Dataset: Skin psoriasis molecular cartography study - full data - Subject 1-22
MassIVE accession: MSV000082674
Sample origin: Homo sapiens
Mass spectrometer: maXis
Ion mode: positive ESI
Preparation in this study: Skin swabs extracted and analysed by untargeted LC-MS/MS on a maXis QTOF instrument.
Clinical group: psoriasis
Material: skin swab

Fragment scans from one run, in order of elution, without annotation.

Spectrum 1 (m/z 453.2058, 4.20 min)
# MZ,RA
453.2110,100.0
451.2725,56.5
436.2490,14.5
434.1718,25.7
407.1460,15.1
402.2336,17.8
395.2088,23.6
388.9532,14.2
335.1836,28.4
298.1286,14.5
279.1282,15.7
233.1175,16.3
203.0699,16.3
195.1124,16.6
189.1154,21.8
189.0446,13.9
173.0594,16.9
140.9981,17.5

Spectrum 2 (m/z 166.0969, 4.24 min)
# MZ,RA
166.0974,100.0
162.0045,70.4
143.9982,34.6
126.0667,30.9
124.0866,14.0
109.9869,25.9
82.0260,23.9

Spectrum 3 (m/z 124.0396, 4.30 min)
# MZ,RA
124.0856,100.0
124.0383,42.6
123.0794,14.0

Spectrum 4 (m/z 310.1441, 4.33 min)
# MZ,RA
310.1416,100.0
295.1842,4.1
293.2168,2.5
293.1971,3.7
288.0503,3.2
275.1999,3.6
267.1839,3.2
250.1543,4.3
243.0336,1.5
233.1849,2.9
233.1502,2.2
212.1070,3.2
209.1133,1.9
193.0845,3.2
179.1021,1.9
175.0259,2.6
148.1089,11.1
123.0429,4.8

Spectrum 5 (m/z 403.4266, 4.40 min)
# MZ,RA
403.4226,35.0
387.2132,2.4
386.2232,4.8
385.2729,3.2
384.1552,2.7
354.0257,2.9
328.2302,3.7
310.2144,3.6
242.0593,2.1
203.2220,6.7
202.2161,100.0
200.7980,3.3
177.1261,4.8
177.0607,4.8
167.1011,3.3

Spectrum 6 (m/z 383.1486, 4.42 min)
# MZ,RA
381.2210,66.9
339.1207,63.4
339.0969,36.6
338.1146,50.7
337.1061,100.0
331.9854,40.2
323.0916,39.5
283.0852,54.3
279.0620,38.8
269.0801,42.3
267.0838,62.7
266.0712,56.4
260.1430,40.9
245.1503,52.1
238.0387,39.5
181.0831,50.7
175.0339,37.3
131.0638,37.3

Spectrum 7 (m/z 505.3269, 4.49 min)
# MZ,RA
505.3309,100.0
486.2895,10.5
469.3292,12.4
468.3408,10.9
462.0132,17.9
453.2494,13.9
398.1457,14.4
355.9208,10.5
338.7936,12.6
305.1733,14.2
271.1627,12.4
267.0833,14.6
249.1493,13.5
233.0769,10.5
227.1337,11.5
207.1025,10.9
193.0298,13.5
188.0382,11.5

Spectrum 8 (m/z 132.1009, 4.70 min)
# MZ,RA
132.1028,100.0
90.9030,13.9
86.0945,35.4

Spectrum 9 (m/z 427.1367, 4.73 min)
# MZ,RA
427.1344,100.0
425.1281,41.6
380.1137,16.3
341.2412,17.2
333.3590,39.2
331.2117,12.0
313.1032,24.9
301.0042,20.6
263.0502,37.3
262.2104,20.1
258.9998,15.8
179.1077,32.1
140.9978,6.7

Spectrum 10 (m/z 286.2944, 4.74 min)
# MZ,RA
286.2923,37.6
267.2242,6.1
251.1922,4.5
241.2334,16.4
240.2305,100.0
239.8054,3.8
219.0630,6.5
216.9843,4.5
99.0407,4.2

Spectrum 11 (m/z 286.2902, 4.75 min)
# MZ,RA
286.2896,26.0
277.0728,3.1
269.1457,3.3
249.1868,3.5
245.0977,4.7
244.2681,2.9
241.2333,9.3
240.2331,100.0
188.9597,6.6
157.1194,3.1
129.0579,6.7

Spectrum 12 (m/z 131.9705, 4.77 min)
# MZ,RA
122.0181,84.0
118.0343,82.6
88.0146,88.4
87.1004,82.6
86.0998,100.0

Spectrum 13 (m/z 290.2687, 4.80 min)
# MZ,RA
290.2726,100.0
288.2903,30.2
274.1734,12.0
272.2589,21.4
271.2579,5.2
263.0881,8.8
243.1843,7.1
243.0374,4.2
242.2502,27.9
236.2390,14.0
214.9667,23.7
197.1223,7.8
196.9866,16.9
187.0020,19.2
146.0531,14.0

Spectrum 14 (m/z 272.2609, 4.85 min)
# MZ,RA
256.2723,9.0
255.2465,8.8
254.2499,100.0
240.2456,13.3
212.2207,10.1
184.1049,7.4
179.1061,15.2
124.0853,20.2

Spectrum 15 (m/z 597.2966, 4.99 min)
# MZ,RA
597.2879,100.0
595.3529,9.9
479.0200,8.3
437.2320,16.5
437.2033,13.2
409.1858,8.9
406.2422,13.9
379.1866,12.2
363.1726,16.5
319.0915,13.2
295.9494,9.9
278.1056,13.5
271.0665,16.8
250.0842,8.6
169.1088,11.6
162.9938,22.1
139.0336,20.8
123.0846,19.5

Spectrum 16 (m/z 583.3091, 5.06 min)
# MZ,RA
583.3018,100.0
520.6453,8.7
504.1141,10.8
465.0446,7.1
409.2513,11.3
395.2079,11.4
395.1782,11.9
385.2122,6.9
375.2231,8.4
305.0443,10.6
231.1239,8.4
225.0669,6.9
211.0931,8.2
188.9267,7.4
179.0694,8.2
177.0553,14.0
163.1479,8.1
161.0012,6.9

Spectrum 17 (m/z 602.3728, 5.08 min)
# MZ,RA
583.3096,8.9
565.1102,15.3
516.1183,9.6
418.1231,17.8
395.1307,12.1
373.1389,25.8
333.1692,10.5
291.2135,18.0
255.1718,10.7
253.1368,10.5
231.2415,8.4
230.2501,100.0
227.1246,11.4
193.1091,12.3
177.0093,11.9
171.1342,12.6
160.0025,11.0
117.0921,16.2

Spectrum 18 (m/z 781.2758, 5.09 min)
# MZ,RA
739.0066,3.1
736.0172,3.1
727.2731,4.3
693.9980,4.2
412.0793,4.4
410.1677,16.1
409.1634,100.0
408.2349,4.1
397.1225,3.3
396.1062,6.2
395.4437,2.8
395.1100,25.9
380.0850,5.7
365.0774,5.6
331.1449,3.5
267.0593,3.2
223.1001,3.8
151.0744,3.7

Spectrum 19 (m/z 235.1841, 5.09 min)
# MZ,RA
229.0759,71.8
217.7623,15.5
217.1831,37.9
183.0139,27.2
133.0617,50.5
125.0294,58.2
93.8784,18.4
86.0971,100.0

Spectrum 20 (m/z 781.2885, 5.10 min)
# MZ,RA
778.0693,6.1
736.0168,4.5
725.3861,4.8
476.9251,5.8
411.0746,6.6
410.1650,28.9
409.1595,100.0
408.1598,4.7
397.1204,4.6
395.1077,61.2
393.1193,5.7
380.0797,5.9
365.0666,16.1
357.0425,4.7
341.2172,5.0
235.0614,5.9
216.1765,5.6
188.9173,6.7

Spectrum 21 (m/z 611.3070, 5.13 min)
# MZ,RA
611.3059,100.0
580.9648,6.2
547.5820,6.8
437.2098,6.8
424.9238,11.3
423.2034,9.0
409.1614,5.4
403.1728,6.6
399.2387,5.8
371.1690,5.5
310.8705,5.8
259.0440,5.7
234.0895,8.0
198.0708,7.7
196.0704,10.1
189.1119,6.8
187.1175,5.5
169.1093,6.4

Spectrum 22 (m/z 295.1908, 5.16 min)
# MZ,RA
295.1935,100.0
293.2104,13.9
290.0740,11.5
253.1321,10.8
251.0653,4.2
249.1843,13.9
245.1405,6.3
239.1248,17.4
221.1048,10.5
219.0415,20.6
195.1739,17.4
193.1180,11.8
174.0200,21.3
167.1025,11.2
83.0463,17.4

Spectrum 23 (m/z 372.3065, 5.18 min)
# MZ,RA
334.9279,22.2
331.2283,22.2
329.0669,24.5
328.0541,73.0
325.0691,29.3
316.1093,47.9
283.0616,38.9
282.9555,25.1
275.1520,29.3
254.2213,40.1
253.2173,100.0
241.1816,25.1
216.0562,25.8
184.0704,33.5
163.0823,29.9
161.0998,25.1
156.0536,22.2
125.0961,29.3

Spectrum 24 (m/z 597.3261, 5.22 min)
# MZ,RA
597.3248,100.0
595.3860,8.8
581.3417,6.0
513.0374,6.9
437.1955,5.9
409.2174,16.1
354.1570,9.5
263.0771,11.2
243.0833,7.5
235.1609,6.9
228.1263,9.9
227.1418,7.7
224.8939,5.9
201.1469,7.2
189.1086,7.0
183.0998,8.2
135.1073,8.9
115.0752,8.9

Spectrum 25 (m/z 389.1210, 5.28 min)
# MZ,RA
389.1227,100.0
387.2127,12.3
344.0149,16.9
341.0654,15.4
340.9143,17.7
333.0677,12.7
327.1806,14.2
320.9874,16.9
314.0735,15.4
308.6760,13.1
305.1145,15.0
269.1394,16.9
267.1167,41.2
249.1111,18.8
213.1026,20.8
197.0063,25.4
187.1124,20.8
119.0471,65.8

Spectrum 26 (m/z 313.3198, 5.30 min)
# MZ,RA
311.3533,19.0
311.2577,13.9
295.2318,17.7
269.2616,100.0
268.2787,26.6
268.2530,13.3
267.0760,32.9
256.1148,9.5
253.1552,21.5
243.1645,32.9
238.1070,22.8
161.0103,34.8
149.0547,13.9
126.0266,39.2

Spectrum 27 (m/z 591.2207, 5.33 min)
# MZ,RA
591.2260,28.0
343.2428,13.5
328.1588,34.8
327.1632,23.4
261.1096,16.2
252.0853,14.7
251.1275,15.0
249.1257,17.6
247.0570,38.4
227.1272,14.0
217.1555,20.5
205.0525,18.1
204.1055,24.9
203.1070,39.1
189.1129,13.8
175.0732,22.0
145.0677,13.3
137.0581,100.0

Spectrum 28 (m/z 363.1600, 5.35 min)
# MZ,RA
361.3022,35.9
361.2331,35.9
361.1988,100.0
359.2438,51.3
357.9470,69.2
348.1845,46.1
342.2358,66.7
341.2272,52.6
334.0255,37.2
317.1825,65.4
307.2734,53.9
202.1035,87.2
181.0845,71.8
157.1019,64.1
113.0581,66.7

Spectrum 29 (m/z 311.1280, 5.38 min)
# MZ,RA
311.1300,100.0
309.2912,5.5
309.2419,10.2
295.2325,10.0
295.1403,7.2
266.2380,9.8
237.1194,6.5
199.1316,3.3
195.1319,14.3
184.0905,8.2
179.1011,14.1
173.1149,11.2
161.0946,11.9
155.0683,11.0
142.9362,8.2
141.0892,6.8
137.0947,8.4

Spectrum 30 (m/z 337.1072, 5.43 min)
# MZ,RA
337.1082,100.0
335.2245,14.1
334.8380,2.3
321.1598,7.0
296.1509,4.5
279.1297,7.5
253.0117,8.5
249.1463,5.1
203.0972,6.4
99.0767,9.2
95.0877,14.7
89.0598,11.7

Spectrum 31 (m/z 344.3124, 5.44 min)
# MZ,RA
341.1322,27.4
326.3084,53.7
325.2597,8.6
321.1164,11.7
317.1927,10.3
308.2967,100.0
305.0359,8.1
291.2845,21.5
288.2621,11.0
278.2835,9.8
263.2725,9.3
258.1574,8.1
256.2444,7.9
226.2142,13.8
212.2337,17.7
206.0329,8.8
195.0307,11.0
181.1135,12.2

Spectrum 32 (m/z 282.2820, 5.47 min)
# MZ,RA
282.2812,100.0
265.2166,5.7
261.0556,12.7
241.2138,10.4
147.1152,13.8
142.0957,5.1
133.0959,8.1
97.0667,19.3

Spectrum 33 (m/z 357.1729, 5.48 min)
# MZ,RA
355.2189,4.9
332.8809,7.2
330.0913,6.3
324.2196,2.4
315.1788,7.9
311.0996,5.8
297.2684,10.3
238.1138,9.6
237.1162,39.1
219.0945,6.9
192.1228,8.1
149.0767,4.6
149.0558,9.1
120.0527,12.1
119.0491,100.0
95.0124,9.1

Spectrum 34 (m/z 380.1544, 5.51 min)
# MZ,RA
380.1517,100.0
378.2838,27.3
295.9449,20.5
283.1936,54.7
226.0977,56.4
201.0512,35.0
149.0175,46.2
109.0997,47.0

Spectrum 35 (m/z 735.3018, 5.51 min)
# MZ,RA
733.4207,10.7
697.3746,8.8
655.3649,13.4
595.2120,9.1
521.3438,10.4
482.2425,7.7
459.2243,8.0
450.9350,10.7
407.2436,8.8
381.2985,8.0
380.1573,21.1
379.2508,8.9
379.1512,100.0
378.8284,8.3
339.1736,8.0
283.1772,7.8
233.0629,11.7
177.0517,9.4

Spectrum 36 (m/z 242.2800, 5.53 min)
# MZ,RA
236.0404,88.3
219.0152,76.5
183.1730,85.3
177.9777,75.0
139.0754,100.0

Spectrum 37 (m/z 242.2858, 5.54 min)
# MZ,RA
242.2867,100.0
242.2336,4.8
242.1880,11.1
242.1334,10.2

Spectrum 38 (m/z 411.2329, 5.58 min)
# MZ,RA
411.2305,100.0
389.2201,9.0
356.2213,7.3
353.1633,7.7
275.1918,10.0
257.0381,14.8
253.1388,9.6
245.0644,7.3
223.1365,7.9
219.1778,10.0
189.1181,9.8
186.0938,13.8
185.1330,7.3
180.0125,7.7
170.8581,13.6
159.1169,9.0
111.0770,12.7
101.0659,11.7

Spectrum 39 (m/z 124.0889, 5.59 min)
# MZ,RA
124.0865,100.0
114.8973,5.0

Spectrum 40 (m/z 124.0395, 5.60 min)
# MZ,RA
124.0869,100.0
124.0385,92.8
123.0909,21.9

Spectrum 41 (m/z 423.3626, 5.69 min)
# MZ,RA
423.3602,54.3
421.2141,4.7
367.1235,5.7
365.2333,5.7
346.2381,6.9
331.2177,5.2
322.2958,9.8
321.7511,4.6
321.2931,39.5
320.3419,5.4
320.2928,100.0
291.1596,4.9
249.1938,6.1
241.0940,5.6
219.0531,5.2
173.0923,4.5
141.0890,6.1
125.0612,4.5

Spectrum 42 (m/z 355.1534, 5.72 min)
# MZ,RA
355.1524,100.0
351.2249,12.5
332.2035,15.2
331.3051,9.9
331.1910,42.9
314.1837,10.3
313.1828,27.7
297.2170,12.1
297.0842,9.9
261.2493,9.6
249.0800,9.7
213.1652,9.0
175.1286,8.8
163.1152,13.5
158.0927,9.7
153.1449,9.2
145.0945,10.3
136.0039,13.1

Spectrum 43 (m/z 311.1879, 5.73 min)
# MZ,RA
309.1699,86.5
293.2179,64.8
293.1114,50.0
273.1868,48.7
268.2534,31.1
251.0099,78.4
189.1105,100.0
181.0985,97.3
175.1353,62.2
153.0787,59.5
125.0826,78.4
107.0511,94.6
106.0711,68.9
105.0706,95.9
100.1195,71.6
85.1015,63.5

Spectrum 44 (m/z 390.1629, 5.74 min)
# MZ,RA
388.3448,74.1
385.1569,98.4
373.2214,20.8
368.1479,36.3
367.1490,100.0
355.1903,21.2
349.1756,24.7
349.1350,42.1
305.1895,31.3
287.1891,60.6
271.2780,24.3
269.2493,78.0
244.8871,17.4
243.1632,30.1
202.9661,24.3
178.0846,28.2
149.0303,19.7
139.1118,29.3

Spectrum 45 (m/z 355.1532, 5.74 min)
# MZ,RA
355.1560,100.0
353.3857,16.5
353.2314,10.8
350.3098,9.5
336.2102,10.6
331.3028,26.3
331.1932,18.0
313.2934,13.1
313.1837,10.8
295.2273,12.1
289.1456,17.8
283.2460,10.1
239.0949,11.3
213.0517,12.6
142.9341,11.1
139.1094,19.8
119.0861,12.6
83.0863,15.2

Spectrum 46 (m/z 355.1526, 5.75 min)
# MZ,RA
355.1514,100.0
353.2395,8.9
353.1990,8.5
339.1553,7.1
333.3013,7.7
332.1957,8.9
331.2994,39.3
331.1933,13.7
314.1629,6.2
313.1834,16.8
281.1413,7.9
232.0289,11.6
226.2377,8.5
199.0382,9.8
167.1079,11.0
153.1277,11.0
117.0740,15.0
91.0545,23.1

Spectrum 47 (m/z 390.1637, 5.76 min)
# MZ,RA
388.3456,57.4
385.1551,38.4
371.2502,23.6
367.4066,8.4
367.1904,26.2
367.1462,64.1
348.1724,11.8
303.1794,6.8
288.1468,12.2
287.1874,20.3
269.2453,100.0
243.1644,24.0
203.9614,21.9
167.0238,15.2
149.0238,20.3
147.0641,17.7

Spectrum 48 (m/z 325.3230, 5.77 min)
# MZ,RA
325.3251,100.0
319.1521,35.1
291.1911,28.1
285.2860,30.7
265.1826,14.0

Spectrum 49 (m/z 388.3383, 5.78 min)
# MZ,RA
388.3393,77.1
331.1921,9.0
331.1513,6.5
308.1143,8.1
287.1911,5.9
286.9735,13.2
271.2628,6.3
270.2471,32.3
269.2474,100.0
256.2461,7.0
213.0355,12.4
210.1239,7.2
119.0465,9.7

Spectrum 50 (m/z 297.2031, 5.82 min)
# MZ,RA
297.2005,100.0
281.2064,3.6
281.0997,5.6
277.1603,6.3
257.2441,8.8
251.2120,5.6
248.0789,1.8
245.0561,5.0
240.2440,2.7
239.2240,5.1

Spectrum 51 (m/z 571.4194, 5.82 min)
# MZ,RA
512.2473,13.0
505.1503,11.8
405.1632,11.3
378.2427,11.0
372.2369,20.2
370.9268,16.6
369.2305,11.3
311.1450,18.9
303.9542,15.1
298.2017,48.6
297.2040,100.0
283.1817,14.6
271.0658,11.5
239.2398,13.8
228.0911,12.8
217.0658,12.3
172.1080,14.1
109.0681,13.0

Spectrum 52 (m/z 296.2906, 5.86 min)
# MZ,RA
274.1482,33.8
260.9293,23.2
257.2516,100.0
255.1270,25.2
243.2092,32.5
220.0274,29.8
214.2175,44.4
176.9421,31.1
175.1440,30.5

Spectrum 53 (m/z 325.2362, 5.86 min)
# MZ,RA
325.2369,100.0
317.9806,18.3
305.1800,10.1
303.2911,11.9
297.1682,11.9
284.2607,27.0
267.2619,11.9
267.1242,13.7
265.2674,13.3
259.0797,12.2
215.0288,13.3
198.9982,13.7
109.0989,20.9

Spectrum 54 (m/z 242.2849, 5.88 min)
# MZ,RA
242.2839,100.0
241.2295,9.4
241.2098,13.4
241.0920,11.9
241.0598,20.7

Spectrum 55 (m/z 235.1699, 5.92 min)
# MZ,RA
235.1711,100.0
229.9866,10.9
217.1053,5.0
179.1028,8.6
86.0955,20.9

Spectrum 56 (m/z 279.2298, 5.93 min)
# MZ,RA
243.0300,32.0
239.0927,25.8
233.1276,50.5
232.9427,63.9
221.9875,40.2
218.9584,37.1
209.1633,83.5
177.1659,100.0
176.0285,57.7
173.1338,53.6
165.0548,35.1
163.1411,52.6
149.0208,41.3
137.1308,85.6
109.1046,75.3
96.0846,52.6
95.0868,82.5
93.0678,65.0

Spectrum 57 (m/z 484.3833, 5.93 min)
# MZ,RA
484.3776,94.2
467.3531,100.0
465.3349,28.8
382.1547,18.5
327.2079,14.8
317.2905,20.2
309.0309,24.3
299.2216,16.5
273.2443,14.8
263.1616,20.2
258.0661,28.0
245.1384,18.9
227.1243,20.6
211.0388,24.7
189.1085,19.3
133.0867,34.6
127.1124,37.5
94.0745,30.4

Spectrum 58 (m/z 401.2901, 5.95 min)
# MZ,RA
401.2885,100.0
399.3548,5.0
399.2018,10.2
399.1714,22.2
391.0093,9.4
382.2709,9.4
373.2335,12.2
363.2549,8.9
360.1960,5.7
351.0352,8.3
345.2024,11.1
318.1183,7.5
297.2909,28.8
297.2335,7.5
296.2915,29.3
133.0612,8.9
124.0378,10.1
115.9604,13.9

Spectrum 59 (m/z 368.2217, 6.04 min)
# MZ,RA
359.2467,27.3
348.1493,18.5
345.2091,100.0
329.1657,13.7
328.2016,19.3
327.1953,21.3
322.2996,11.6
268.2612,14.1
237.1064,11.6
216.9614,22.1
159.0081,36.1
143.0648,21.3

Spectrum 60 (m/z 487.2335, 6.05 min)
# MZ,RA
487.2291,100.0
472.3404,3.9
471.3532,4.8
450.2997,3.9
449.2797,3.9
442.1896,13.3
437.1896,11.0
430.1225,4.5
419.1757,7.4
384.1529,4.8
299.2101,3.5
296.2931,3.9
291.1813,4.2
289.1859,4.3
277.2229,4.7
222.9792,3.7
217.1192,3.9
146.0887,5.2

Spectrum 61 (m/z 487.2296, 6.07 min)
# MZ,RA
487.2325,100.0
472.3524,5.2
471.3330,5.4
442.1853,9.3
438.1905,6.2
437.1909,6.1
421.2779,4.8
419.1776,15.1
367.2974,6.1
359.2225,7.9
299.2039,7.2
277.0103,6.5
267.1142,4.9
253.1719,4.9
193.1187,5.1
181.1172,6.1
171.0948,5.8
159.1153,5.2

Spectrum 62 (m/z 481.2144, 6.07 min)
# MZ,RA
479.2666,30.1
460.1892,35.4
440.2176,32.7
419.2616,66.4
401.2617,100.0
385.2925,9.7
379.1227,20.4
358.2403,45.1
339.1572,43.3
277.1661,38.9
240.1244,42.5
225.1547,29.2
223.1386,38.1
184.0842,64.6
141.0947,47.8

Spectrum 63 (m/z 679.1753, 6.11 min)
# MZ,RA
677.4028,34.1
676.4295,22.7
676.3516,25.5
639.3211,30.0
578.1461,43.2
533.3150,24.1
470.3398,26.4
407.1697,22.7
405.3221,27.3
312.1948,22.7
233.1612,33.6
230.1695,28.2
198.1169,31.4
190.0915,26.4
177.1102,23.2
150.0258,28.2
104.0448,60.4
103.0515,100.0

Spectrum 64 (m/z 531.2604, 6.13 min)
# MZ,RA
489.3616,19.9
483.2869,20.4
478.3178,30.4
467.7763,18.2
452.4001,17.7
452.3713,31.5
452.2686,22.7
451.3549,100.0
451.2798,25.4
411.3117,55.2
363.2365,28.7
339.0733,26.5
316.1875,36.5
228.1462,18.2
209.0830,24.3
195.0615,31.5
180.1172,20.4
133.0877,44.2

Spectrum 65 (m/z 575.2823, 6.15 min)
# MZ,RA
575.2820,100.0
573.2419,2.0
471.3612,2.0
471.3221,2.0
455.3265,3.9
427.3015,1.8
393.9317,1.8
359.0905,2.3
295.1530,1.7
293.2161,2.0
284.0643,1.8
243.1191,2.3
239.0732,2.7
193.0446,1.7
171.0650,2.2
153.0910,1.7
149.0285,1.9
105.0710,2.0

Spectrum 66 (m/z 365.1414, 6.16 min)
# MZ,RA
365.1365,100.0
229.1552,14.3
211.0190,12.0
157.1045,21.1

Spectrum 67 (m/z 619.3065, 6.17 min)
# MZ,RA
619.3071,100.0
558.0215,6.1
540.0051,8.9
500.3663,3.5
499.3546,12.6
477.9877,5.6
475.9925,7.1
415.9671,3.0
413.9782,5.9
393.9698,4.5
331.9606,3.7
329.9531,5.2
289.9491,4.5
287.9432,3.2
247.9328,4.2
246.9228,3.1
245.9368,5.6
228.9159,4.7

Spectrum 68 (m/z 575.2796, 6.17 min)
# MZ,RA
575.2835,100.0
573.3443,2.4
573.2546,2.2
559.3320,3.1
496.3917,5.6
495.3903,15.9
471.3456,3.1
455.3146,4.2
445.3345,2.2
351.2133,3.5
329.2048,3.3
302.0972,2.6
301.2673,2.7
291.2101,2.2
257.2447,2.3
245.1417,2.2
239.1545,2.5
227.1205,2.6

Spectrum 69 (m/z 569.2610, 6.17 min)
# MZ,RA
569.2599,89.6
567.3071,100.0
566.3448,14.1
489.3128,18.6
467.1891,18.2
447.2919,13.0
423.1990,19.3
421.2225,20.1
415.2397,16.0
383.2241,19.7
327.1906,23.0
313.2053,17.1
309.2717,19.3
283.1181,13.8
239.1630,23.0
233.0653,28.2
183.0699,17.1
111.0757,22.3

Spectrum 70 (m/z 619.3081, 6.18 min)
# MZ,RA
619.3080,100.0
540.0012,3.7
539.3519,1.8
500.3640,2.5
499.3569,6.4
477.9868,2.8
475.9819,2.3
415.9681,1.5
413.9772,1.5
393.9702,2.2
349.9617,2.1
331.9498,1.9
309.1221,1.6
290.9268,1.3
287.9434,1.4
267.9477,1.3
247.9384,1.9
246.9239,1.6

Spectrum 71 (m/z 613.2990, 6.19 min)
# MZ,RA
533.3230,100.0
532.4164,41.3
521.2251,68.5
477.0143,54.4
473.3271,62.0
467.3327,40.2
343.1784,56.5
273.1649,40.2
271.1963,55.4
243.1574,56.5
235.0784,48.9
233.0648,78.2
229.2156,46.7
229.1612,42.4
220.1219,58.7
215.1284,47.8
166.0959,57.6
97.9873,60.9

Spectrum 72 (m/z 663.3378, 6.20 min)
# MZ,RA
663.3367,100.0
646.4241,1.1
619.3089,1.0
563.4183,1.0
559.3824,0.9
545.4026,1.2
544.3878,2.7
543.3890,9.3
524.3438,1.1
491.3206,1.1
364.2582,1.2
349.2377,0.9
289.1489,1.0
237.0761,1.1
190.0645,1.2
173.1305,1.0
133.0944,2.2
121.1007,1.0

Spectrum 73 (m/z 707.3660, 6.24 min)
# MZ,RA
707.3629,100.0
663.4166,1.9
628.4809,4.0
627.4658,5.0
607.4254,3.4
606.4387,4.7
605.4296,2.3
603.3998,2.4
588.4109,3.5
587.4157,19.2
523.2075,2.5
419.2282,2.0
312.2632,2.5
307.1026,2.2
287.1502,2.4
283.1165,2.4
257.1692,2.0
89.0594,2.0

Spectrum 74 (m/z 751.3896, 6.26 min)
# MZ,RA
751.3897,100.0
749.4354,4.0
717.4330,3.3
702.3303,5.5
672.4904,4.6
671.4841,6.3
652.4526,3.3
651.4489,4.0
650.4733,7.2
632.4313,9.5
631.4380,18.0
443.2487,3.3
337.2313,4.1
275.1319,3.3
239.0827,4.6
233.1248,3.5
177.1073,3.3
132.1044,3.9
